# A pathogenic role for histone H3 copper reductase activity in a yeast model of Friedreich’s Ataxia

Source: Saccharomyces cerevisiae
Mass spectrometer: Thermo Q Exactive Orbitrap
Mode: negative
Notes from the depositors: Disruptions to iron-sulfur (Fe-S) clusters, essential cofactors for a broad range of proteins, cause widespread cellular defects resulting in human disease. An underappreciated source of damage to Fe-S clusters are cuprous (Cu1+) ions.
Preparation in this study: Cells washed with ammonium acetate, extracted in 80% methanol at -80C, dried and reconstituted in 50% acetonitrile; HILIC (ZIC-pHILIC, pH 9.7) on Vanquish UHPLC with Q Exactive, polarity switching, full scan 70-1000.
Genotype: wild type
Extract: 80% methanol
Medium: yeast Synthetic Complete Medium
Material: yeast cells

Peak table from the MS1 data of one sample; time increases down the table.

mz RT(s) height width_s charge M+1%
339.087 142 3.7e5 24 1 11
295.123 142 1.0e5 30 - -
198.040 142 6.2e4 24 - -
239.114 142 5.1e4 21 - -
289.128 142 3.8e4 15 - -
214.017 142 3.6e4 29 - -
126.000 145 1.9e5 42 - -
448.138 145 7.4e4 21 - -
320.072 145 5.9e4 18 - -
188.034 145 5.8e4 38 - -
401.140 145 4.3e4 30 - -
493.166 148 1.7e5 21 1 28
169.975 148 1.0e5 15 - -
461.133 148 8.6e4 18 - -
135.944 148 7.4e4 140 - -
414.136 148 5.8e4 44 - -
489.217 148 4.7e4 35 - -
527.357 148 4.3e4 26 - -
438.226 148 4.0e4 30 - -
167.052 148 3.6e4 45 - -
116.070 148 3.4e4 21 - -
99.007 151 7.6e5 24 - -
125.034 151 5.8e5 30 - -
446.177 151 3.4e5 26 1 25
241.082 151 2.2e5 30 - -
133.086 151 1.6e5 18 - -
554.385 151 1.1e5 35 - -
116.034 151 5.5e4 91 - -
160.020 151 4.1e4 36 - -
130.930 151 3.9e4 42 - -
166.029 151 2.7e4 18 - -
146.019 154 1.2e5 38 - -
394.171 154 8.3e4 21 - -
209.103 154 6.4e4 32 - -
214.071 154 4.7e4 24 - -
252.091 154 4.5e4 32 - -
404.112 154 3.5e4 18 - -
165.077 157 3.2e5 26 - -
188.062 157 2.9e5 35 - -
379.153 157 2.6e5 29 - -
